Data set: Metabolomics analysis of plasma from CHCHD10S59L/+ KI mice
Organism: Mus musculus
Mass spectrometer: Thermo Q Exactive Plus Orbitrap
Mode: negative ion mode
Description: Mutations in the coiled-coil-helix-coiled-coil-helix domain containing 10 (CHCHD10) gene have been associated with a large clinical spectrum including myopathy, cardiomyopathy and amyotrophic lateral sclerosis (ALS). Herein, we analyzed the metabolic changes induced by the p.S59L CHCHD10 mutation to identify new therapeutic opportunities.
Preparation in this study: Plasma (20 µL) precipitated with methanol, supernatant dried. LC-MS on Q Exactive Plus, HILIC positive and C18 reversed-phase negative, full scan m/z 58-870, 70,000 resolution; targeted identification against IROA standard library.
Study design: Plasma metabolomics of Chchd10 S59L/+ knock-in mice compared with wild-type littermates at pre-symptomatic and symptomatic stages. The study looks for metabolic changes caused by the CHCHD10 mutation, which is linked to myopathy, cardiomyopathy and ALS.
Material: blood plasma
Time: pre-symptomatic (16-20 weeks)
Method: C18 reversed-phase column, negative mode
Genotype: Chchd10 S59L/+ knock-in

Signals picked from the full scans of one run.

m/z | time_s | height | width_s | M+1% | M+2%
429.188 | 758 | 1.9e5 | 3 | - | -
580.257 | 759 | 7.3e5 | 9 | 34 | -
117.918 | 759 | 9.9e5 | 2 | - | -
131.943 | 759 | 7.0e5 | 32 | - | -
343.995 | 759 | 6.6e5 | 1 | - | -
100.925 | 759 | 3.2e5 | 5 | - | -
372.902 | 759 | 2.9e5 | 94 | - | -
317.212 | 759 | 2.4e5 | 4 | 27 | -
545.276 | 760 | 2.5e5 | 4 | - | -
343.192 | 760 | 2.0e5 | 5 | 28 | -
498.290 | 760 | 9.3e5 | 6 | 29 | -
304.084 | 760 | 2.8e5 | 10 | - | -
333.205 | 761 | 9.6e5 | 3 | 18 | -
401.193 | 761 | 3.4e5 | 3 | - | -
271.228 | 761 | 1.1e6 | 3 | 17 | -
315.254 | 761 | 2.9e5 | 5 | 21 | -
104.953 | 761 | 2.4e5 | 15 | - | -
619.290 | 762 | 3.8e5 | 32 | - | -
469.365 | 762 | 3.7e5 | 3 | 31 | -
117.918 | 763 | 1.0e6 | 2 | - | -
304.914 | 763 | 5.0e5 | 116 | - | -
508.877 | 763 | 2.7e5 | 20 | - | -
260.917 | 763 | 2.2e5 | 116 | - | -
321.204 | 764 | 4.2e5 | 3 | 21 | -
117.918 | 765 | 1.0e6 | 3 | - | -
269.213 | 765 | 9.0e5 | 3 | 19 | -
411.216 | 765 | 3.9e5 | 3 | 28 | -
315.057 | 766 | 6.5e5 | 3 | 18 | 66
591.178 | 766 | 2.1e5 | 3 | 25 | -
455.203 | 766 | 9.5e5 | 3 | 29 | 6
449.186 | 766 | 2.3e5 | 2 | 27 | -
517.174 | 766 | 1.8e5 | 2 | - | -
102.956 | 766 | 8.1e5 | 43 | - | -
523.191 | 766 | 4.1e5 | 3 | 27 | -
255.197 | 766 | 3.4e5 | 3 | - | -
433.281 | 767 | 1.9e5 | 2 | - | -
271.228 | 767 | 1.1e6 | 3 | 15 | -
339.216 | 767 | 2.1e5 | 3 | - | -
373.177 | 767 | 2.1e5 | 4 | 26 | 36
580.288 | 767 | 1.8e5 | 6 | - | -
305.189 | 768 | 4.0e5 | 3 | 15 | 37
437.291 | 768 | 1.1e6 | 3 | 30 | 6
527.261 | 768 | 4.2e5 | 3 | 24 | -
459.273 | 768 | 9.2e5 | 3 | 30 | 6
512.300 | 769 | 1.0e6 | 6 | - | -
453.302 | 769 | 2.4e5 | 3 | - | -
229.181 | 769 | 1.9e5 | 17 | - | -
385.260 | 769 | 6.0e5 | 3 | 29 | -
281.143 | 770 | 4.2e5 | 13 | - | -
513.303 | 770 | 2.5e5 | 7 | - | -
115.907 | 771 | 1.8e5 | 6 | - | -
455.317 | 771 | 9.7e5 | 4 | 35 | -
523.305 | 771 | 2.4e5 | 3 | 37 | -
117.918 | 771 | 1.0e6 | 4 | - | -
146.960 | 771 | 6.5e5 | 63 | - | -
396.891 | 772 | 4.2e5 | 83 | - | -
440.889 | 772 | 3.7e5 | 91 | 10 | -
294.954 | 772 | 2.6e5 | 108 | - | -
365.231 | 772 | 2.6e5 | 5 | - | -
297.244 | 772 | 1.1e6 | 6 | 22 | -
114.989 | 772 | 1.8e5 | 13 | - | -
117.918 | 773 | 1.1e6 | 2 | - | -
561.271 | 773 | 2.4e5 | 3 | 37 | -
452.923 | 773 | 1.1e6 | 89 | 11 | -
644.852 | 773 | 2.2e5 | 6 | - | -
314.234 | 773 | 2.1e5 | 3 | - | -
283.228 | 773 | 3.2e5 | 6 | - | -
363.216 | 774 | 2.1e5 | 5 | 32 | -
131.943 | 774 | 7.8e5 | 14 | - | -
299.096 | 774 | 4.8e5 | 3 | 15 | -
104.953 | 774 | 2.4e5 | 30 | - | -
146.997 | 774 | 2.0e5 | 17 | - | -
117.918 | 774 | 1.1e6 | 2 | - | -
285.244 | 774 | 5.3e5 | 4 | 19 | -
387.216 | 774 | 3.0e5 | 3 | 25 | -
429.301 | 775 | 3.4e5 | 2 | 29 | -
475.307 | 775 | 3.1e5 | 3 | 37 | -
271.228 | 775 | 7.4e5 | 3 | 21 | -
339.216 | 775 | 1.9e5 | 3 | - | -
556.326 | 775 | 5.9e5 | 5 | - | -
332.115 | 776 | 3.1e5 | 7 | - | -
265.131 | 776 | 2.6e5 | 8 | - | -
269.213 | 776 | 7.9e5 | 3 | 18 | -
345.244 | 776 | 1.7e5 | 3 | 38 | -
235.170 | 776 | 2.0e5 | 3 | - | -
321.244 | 777 | 3.2e5 | 3 | 26 | -
185.118 | 777 | 2.7e5 | 16 | - | -
654.303 | 777 | 2.0e5 | 6 | 38 | -
586.316 | 777 | 1.0e6 | 6 | 31 | -
530.280 | 777 | 8.6e5 | 6 | 31 | -
557.330 | 777 | 1.7e5 | 6 | - | -
378.242 | 777 | 2.1e5 | 9 | 26 | -
117.918 | 777 | 1.1e6 | 4 | - | -
399.276 | 778 | 4.3e5 | 3 | - | -
562.316 | 778 | 9.3e5 | 7 | 35 | -
545.276 | 778 | 4.9e5 | 6 | 34 | 8
483.381 | 778 | 3.3e5 | 3 | - | -
630.303 | 778 | 1.8e5 | 5 | 31 | -
500.269 | 779 | 4.4e5 | 6 | 23 | -
385.260 | 779 | 2.9e5 | 3 | - | -
520.911 | 779 | 6.5e5 | 47 | - | -
279.164 | 779 | 2.1e5 | 23 | - | -
321.148 | 779 | 6.9e5 | 13 | 19 | -
582.881 | 779 | 5.6e5 | 76 | - | -
117.918 | 780 | 1.1e6 | 1 | - | -
100.925 | 780 | 3.4e5 | 19 | - | -
293.213 | 780 | 2.0e5 | 3 | - | -
568.363 | 781 | 1.8e5 | 30 | 31 | -
514.894 | 782 | 7.4e5 | 77 | - | -
343.228 | 782 | 2.0e5 | 3 | - | -
117.918 | 782 | 1.2e6 | 3 | - | -
317.213 | 782 | 2.8e5 | 3 | 24 | -
268.869 | 783 | 1.7e5 | 33 | - | -
257.212 | 783 | 1.1e6 | 3 | 19 | -
100.925 | 783 | 3.0e5 | 2 | - | -
325.200 | 783 | 1.9e5 | 3 | - | -
354.204 | 784 | 1.2e6 | 25 | - | -
539.319 | 784 | 1.1e6 | 8 | 18 | -
421.188 | 784 | 8.4e5 | 25 | - | -
606.303 | 784 | 7.3e5 | 8 | 31 | 9
284.223 | 784 | 4.0e5 | 3 | 16 | -
674.291 | 785 | 3.3e5 | 7 | - | -
403.208 | 785 | 2.5e5 | 3 | 28 | -
114.989 | 785 | 2.0e5 | 5 | - | -
379.922 | 785 | 1.8e5 | 57 | - | -
335.221 | 785 | 7.8e5 | 3 | 17 | -
362.941 | 785 | 3.2e5 | 46 | - | -
576.864 | 785 | 2.5e5 | 53 | - | -
297.244 | 786 | 9.1e5 | 6 | - | -
489.176 | 786 | 3.0e5 | 24 | - | -
306.919 | 786 | 2.8e5 | 47 | - | -
557.163 | 786 | 2.2e5 | 13 | - | -
391.226 | 786 | 2.0e5 | 2 | - | -
355.207 | 786 | 1.8e5 | 14 | - | -
114.933 | 786 | 6.6e5 | 49 | - | -
100.925 | 786 | 3.6e5 | 3 | - | -
317.952 | 786 | 2.1e5 | 40 | - | -
271.228 | 786 | 4.1e5 | 5 | 17 | -
97.930 | 787 | 1.7e5 | 16 | - | -
355.196 | 787 | 2.7e5 | 26 | - | -
298.247 | 787 | 2.1e5 | 6 | - | -
243.947 | 787 | 1.9e5 | 45 | - | -
343.995 | 788 | 4.4e5 | 2 | - | -
279.128 | 788 | 1.7e5 | 11 | - | -
700.307 | 789 | 5.3e5 | 5 | 42 | -
421.258 | 789 | 4.2e5 | 3 | 21 | -
656.319 | 789 | 2.3e5 | 5 | 35 | -
768.294 | 789 | 2.1e5 | 6 | 51 | -
337.200 | 790 | 3.2e5 | 3 | 17 | -
341.213 | 791 | 2.6e5 | 2 | 21 | -
249.964 | 791 | 2.0e5 | 45 | - | -
461.313 | 791 | 1.9e5 | 3 | 28 | -
299.259 | 791 | 1.0e6 | 10 | 21 | -
367.247 | 791 | 2.1e5 | 6 | 28 | -
524.279 | 792 | 3.7e5 | 3 | 31 | -
243.197 | 792 | 3.7e5 | 17 | - | -
476.279 | 793 | 3.7e5 | 4 | 28 | -
500.279 | 793 | 3.5e5 | 3 | 38 | -
342.873 | 793 | 2.0e5 | 31 | - | -
333.221 | 793 | 6.1e5 | 6 | 21 | -
413.291 | 793 | 5.1e5 | 4 | 25 | -
100.925 | 793 | 3.5e5 | 7 | - | -
401.208 | 793 | 2.0e5 | 3 | - | -
273.187 | 793 | 1.8e5 | 2 | - | -
526.315 | 794 | 1.0e6 | 7 | 27 | 7
457.333 | 794 | 6.9e5 | 3 | 37 | 12
295.228 | 794 | 4.7e5 | 3 | 24 | -
594.303 | 794 | 1.9e5 | 6 | 30 | -
407.281 | 794 | 6.8e5 | 3 | 25 | -
443.350 | 794 | 3.6e5 | 4 | 30 | -
514.285 | 794 | 3.5e5 | 8 | - | -
525.320 | 794 | 2.0e5 | 2 | - | -
342.171 | 794 | 5.6e5 | 3 | 27 | -
499.293 | 795 | 5.6e5 | 7 | - | -
184.915 | 795 | 3.8e5 | 44 | - | -
465.214 | 795 | 3.4e5 | 19 | 24 | -
566.278 | 795 | 3.1e5 | 5 | - | -
588.898 | 795 | 4.1e5 | 44 | - | -
246.887 | 795 | 1.7e5 | 32 | - | -
650.869 | 796 | 3.4e5 | 47 | - | -
656.886 | 796 | 2.3e5 | 5 | - | -
718.857 | 796 | 2.0e5 | 21 | - | -
446.906 | 796 | 1.1e6 | 93 | - | -
118.926 | 796 | 4.7e5 | 61 | - | -
193.090 | 796 | 3.0e5 | 9 | - | -
114.933 | 796 | 8.6e5 | 21 | - | -
134.894 | 796 | 5.6e5 | 3 | - | -
712.405 | 796 | 4.7e5 | 4 | 39 | -
249.150 | 796 | 3.8e5 | 4 | 17 | -
132.941 | 796 | 3.4e5 | 17 | - | -
100.932 | 796 | 3.3e5 | 5 | - | -
136.891 | 796 | 1.8e5 | 5 | - | -
157.122 | 796 | 3.0e5 | 2 | - | -
97.930 | 796 | 2.4e5 | 11 | - | -
128.949 | 797 | 6.3e5 | 22 | - | -
101.060 | 797 | 1.8e5 | 6 | - | -
358.260 | 797 | 1.8e5 | 3 | - | -
115.932 | 797 | 2.2e5 | 2 | - | -
325.170 | 797 | 1.9e5 | 10 | - | -
512.295 | 797 | 1.8e5 | 3 | - | -
84.989 | 797 | 6.4e5 | 1 | - | -
488.296 | 797 | 2.2e5 | 3 | - | -
444.973 | 797 | 1.9e5 | 6 | - | -
351.203 | 797 | 3.6e5 | 3 | 22 | -
680.319 | 798 | 6.6e5 | 6 | 35 | -
313.112 | 798 | 4.3e5 | 3 | - | -
748.306 | 798 | 2.3e5 | 5 | 44 | -
590.337 | 798 | 7.9e5 | 6 | - | -
145.050 | 798 | 6.6e5 | 5 | - | -
398.230 | 798 | 5.7e5 | 22 | - | -
724.307 | 798 | 5.1e5 | 5 | - | -
792.294 | 798 | 1.9e5 | 5 | 46 | -
342.114 | 798 | 1.7e5 | 3 | - | -
657.322 | 799 | 5.1e5 | 6 | - | -
224.129 | 800 | 4.1e5 | 9 | - | -
622.291 | 800 | 2.8e5 | 8 | - | -
496.274 | 800 | 2.3e5 | 7 | - | -
256.156 | 800 | 4.5e5 | 8 | - | -
379.235 | 800 | 4.1e5 | 11 | - | -
519.252 | 800 | 2.6e5 | 4 | 32 | -
725.310 | 800 | 1.9e5 | 5 | - | -
650.278 | 800 | 6.0e5 | 7 | - | -
504.310 | 800 | 1.1e6 | 7 | 29 | -
117.918 | 800 | 1.0e6 | 1 | - | -
768.294 | 800 | 1.0e6 | 11 | 33 | 12
554.303 | 800 | 9.5e5 | 7 | 27 | 35
694.290 | 800 | 6.6e5 | 8 | 34 | -
762.278 | 800 | 5.4e5 | 8 | 37 | -
836.282 | 800 | 5.0e5 | 9 | 29 | -
512.269 | 800 | 4.8e5 | 9 | 30 | -
704.250 | 800 | 2.2e5 | 6 | - | -
397.133 | 800 | 2.1e5 | 7 | - | -
690.278 | 800 | 1.8e5 | 5 | - | -
718.264 | 800 | 1.7e5 | 8 | - | -
209.085 | 801 | 4.0e5 | 11 | - | -
415.271 | 801 | 3.5e5 | 3 | 33 | -
830.265 | 801 | 2.8e5 | 8 | - | -
437.291 | 801 | 6.0e5 | 3 | 29 | -
636.262 | 801 | 5.8e5 | 7 | 42 | -
535.292 | 801 | 5.7e5 | 4 | - | -
488.296 | 801 | 2.2e5 | 4 | - | -
651.280 | 801 | 2.4e5 | 7 | 28 | -
487.292 | 802 | 7.7e5 | 4 | - | -
511.292 | 802 | 6.1e5 | 3 | 35 | -
536.295 | 802 | 2.4e5 | 2 | - | -
117.918 | 802 | 1.1e6 | 2 | - | -
612.262 | 803 | 1.7e5 | 5 | - | -
480.310 | 803 | 2.9e5 | 6 | 32 | -
610.324 | 803 | 2.6e5 | 4 | - | -
530.303 | 803 | 2.4e5 | 6 | - | -
387.157 | 803 | 2.2e5 | 3 | - | -
117.918 | 804 | 1.2e6 | 2 | - | -
670.290 | 805 | 2.0e5 | 7 | - | -
738.421 | 805 | 2.7e5 | 6 | - | -
132.867 | 805 | 1.9e5 | 10 | - | -
115.932 | 806 | 2.1e5 | 5 | - | -
349.236 | 806 | 1.9e5 | 3 | - | -
327.254 | 806 | 8.7e5 | 3 | 19 | -
339.216 | 806 | 6.9e5 | 3 | 20 | -
545.276 | 806 | 3.7e5 | 4 | 36 | -
452.279 | 806 | 6.6e5 | 4 | 26 | -
173.925 | 806 | 4.7e5 | 44 | - | -
423.276 | 806 | 2.3e5 | 3 | 36 | -
497.276 | 806 | 2.3e5 | 12 | - | -
407.203 | 806 | 1.8e5 | 3 | - | -
97.930 | 806 | 1.7e5 | 12 | - | -
429.286 | 807 | 1.1e6 | 3 | 28 | -
422.300 | 807 | 1.7e5 | 3 | - | -
552.332 | 808 | 4.2e5 | 9 | - | -
421.297 | 808 | 5.5e5 | 3 | - | -
100.932 | 808 | 2.4e5 | 16 | - | -
566.278 | 808 | 3.3e5 | 5 | - | -
104.953 | 808 | 2.0e5 | 9 | - | -
441.253 | 809 | 1.0e6 | 22 | 27 | -
440.889 | 809 | 2.9e5 | 10 | - | -
379.157 | 809 | 2.7e5 | 6 | - | -
306.919 | 809 | 2.1e5 | 8 | - | -
114.989 | 809 | 1.9e5 | 7 | - | -
413.291 | 809 | 1.8e5 | 3 | 30 | -
379.922 | 809 | 1.8e5 | 4 | - | -
514.894 | 810 | 5.8e5 | 8 | - | -
198.931 | 810 | 4.0e5 | 11 | - | -
576.864 | 810 | 1.9e5 | 7 | - | -
342.873 | 810 | 1.9e5 | 9 | - | -
372.902 | 811 | 2.2e5 | 8 | - | -
279.128 | 811 | 1.8e5 | 8 | - | -
485.280 | 811 | 5.6e5 | 17 | 27 | -
520.911 | 811 | 4.5e5 | 9 | - | -
299.259 | 811 | 2.2e5 | 3 | 23 | -
508.877 | 811 | 2.2e5 | 5 | - | -
114.933 | 811 | 7.7e5 | 11 | - | -
582.881 | 811 | 4.0e5 | 8 | 13 | -
588.898 | 811 | 3.2e5 | 7 | - | -
650.869 | 812 | 2.4e5 | 9 | - | -
287.223 | 812 | 1.8e5 | 3 | - | -
451.307 | 813 | 2.4e5 | 2 | 31 | -
117.918 | 813 | 1.1e6 | 5 | - | -
283.228 | 813 | 1.9e5 | 3 | - | -
89.023 | 813 | 1.2e6 | 29 | - | -
614.347 | 814 | 1.8e5 | 4 | - | -
739.282 | 814 | 2.0e5 | 10 | - | -
496.274 | 814 | 6.1e5 | 8 | - | -
256.156 | 814 | 5.2e5 | 10 | - | -
531.306 | 814 | 4.5e5 | 10 | - | -
323.259 | 814 | 1.9e5 | 2 | - | -
224.129 | 815 | 4.8e5 | 10 | - | -
627.280 | 815 | 4.1e5 | 10 | 29 | -
671.293 | 815 | 3.1e5 | 11 | - | -
463.292 | 816 | 6.6e5 | 5 | 34 | -
255.233 | 816 | 3.1e5 | 7 | - | -
598.291 | 816 | 3.2e5 | 14 | - | -
399.276 | 816 | 2.3e5 | 2 | - | -
626.277 | 816 | 1.1e6 | 10 | - | -
613.265 | 816 | 4.6e5 | 9 | - | -
532.299 | 817 | 5.2e5 | 10 | - | -
612.262 | 817 | 9.2e5 | 13 | - | -
171.946 | 817 | 1.8e5 | 10 | - | -
670.395 | 818 | 4.9e5 | 6 | - | -
594.342 | 818 | 6.3e5 | 12 | - | -
224.185 | 818 | 2.0e5 | 19 | - | -
539.418 | 819 | 3.2e5 | 2 | - | -
680.250 | 819 | 2.9e5 | 13 | 50 | -
117.918 | 819 | 1.0e6 | 2 | - | -
670.290 | 819 | 9.1e5 | 12 | - | -
590.347 | 819 | 8.4e5 | 9 | - | -
694.265 | 819 | 2.7e5 | 12 | - | -
610.325 | 820 | 7.4e5 | 13 | - | -
342.265 | 820 | 2.0e5 | 4 | - | -
738.277 | 820 | 6.0e5 | 11 | - | -
806.265 | 820 | 3.5e5 | 9 | 37 | -
744.294 | 820 | 1.2e6 | 16 | - | -
117.918 | 820 | 1.1e6 | 2 | - | -
677.310 | 820 | 1.1e6 | 14 | - | -
591.350 | 820 | 3.7e5 | 8 | - | -
118.926 | 820 | 3.2e5 | 3 | - | -
433.334 | 820 | 2.8e5 | 3 | 31 | -
595.346 | 820 | 2.3e5 | 10 | - | -
351.254 | 820 | 1.9e5 | 3 | - | -
478.294 | 820 | 1.9e5 | 5 | - | -
431.317 | 821 | 2.7e5 | 3 | 32 | -
471.381 | 821 | 1.0e6 | 2 | 30 | 7
812.282 | 821 | 4.7e5 | 16 | - | -
356.130 | 821 | 3.8e5 | 5 | 23 | -
117.918 | 822 | 1.2e6 | 2 | - | -
557.327 | 822 | 5.4e5 | 3 | 45 | 11
745.298 | 822 | 4.0e5 | 15 | - | -
414.136 | 822 | 2.5e5 | 4 | - | -
678.312 | 822 | 2.3e5 | 14 | - | -
529.305 | 822 | 1.7e5 | 20 | - | -
421.227 | 822 | 3.5e5 | 26 | - | -
344.281 | 822 | 2.4e5 | 3 | 30 | -
666.278 | 822 | 1.7e5 | 10 | - | -
295.189 | 823 | 6.2e5 | 3 | 24 | -
297.244 | 823 | 5.0e5 | 4 | - | -
227.201 | 823 | 4.7e5 | 3 | 20 | -
584.357 | 823 | 3.7e5 | 7 | - | -
443.302 | 823 | 2.6e5 | 6 | 41 | -
425.147 | 823 | 2.4e5 | 3 | - | -
363.177 | 823 | 2.4e5 | 3 | - | -
431.164 | 823 | 2.2e5 | 2 | - | -
357.160 | 823 | 2.6e5 | 3 | 16 | -
328.129 | 823 | 1.8e5 | 4 | - | -
257.212 | 824 | 2.2e5 | 18 | - | -
512.269 | 824 | 2.1e5 | 7 | - | -
813.285 | 825 | 1.9e5 | 16 | - | -
445.297 | 825 | 5.6e5 | 3 | 32 | -
313.165 | 825 | 2.0e5 | 35 | - | -
399.276 | 825 | 2.4e5 | 2 | 24 | -
343.995 | 825 | 3.2e5 | 4 | - | -
115.907 | 825 | 2.0e5 | 3 | - | -
435.312 | 826 | 6.0e5 | 3 | 31 | -
313.239 | 826 | 2.4e5 | 4 | 29 | -
435.234 | 826 | 1.9e5 | 2 | - | -
367.247 | 826 | 5.8e5 | 3 | 23 | -
100.932 | 827 | 2.8e5 | 9 | - | -
382.182 | 827 | 1.8e5 | 2 | - | -
369.205 | 828 | 2.9e5 | 2 | - | -
341.270 | 828 | 2.3e5 | 3 | - | -
277.218 | 828 | 4.1e5 | 4 | 17 | -
489.308 | 828 | 2.5e5 | 3 | - | -
285.244 | 828 | 7.7e5 | 4 | 21 | -
556.318 | 828 | 3.8e5 | 8 | - | -
498.291 | 828 | 3.6e5 | 7 | - | -
443.302 | 828 | 2.1e5 | 3 | - | -
456.321 | 828 | 2.0e5 | 3 | - | -
501.324 | 828 | 1.8e5 | 3 | - | -
419.302 | 829 | 7.6e5 | 2 | 27 | -
335.260 | 829 | 2.9e5 | 3 | 28 | -
455.317 | 829 | 5.9e5 | 3 | - | -
666.400 | 829 | 5.5e5 | 4 | - | -
506.325 | 829 | 4.1e5 | 9 | 36 | -
667.403 | 830 | 1.7e5 | 5 | - | -
312.255 | 831 | 3.4e5 | 3 | - | -
696.305 | 831 | 3.0e5 | 8 | 36 | -
281.143 | 831 | 1.8e5 | 8 | - | -
635.338 | 831 | 1.2e6 | 10 | 25 | -
770.310 | 831 | 7.1e5 | 9 | - | -
652.293 | 831 | 3.2e5 | 7 | - | -
638.278 | 831 | 3.0e5 | 8 | 59 | -
767.244 | 831 | 1.2e6 | 3 | 60 | 17
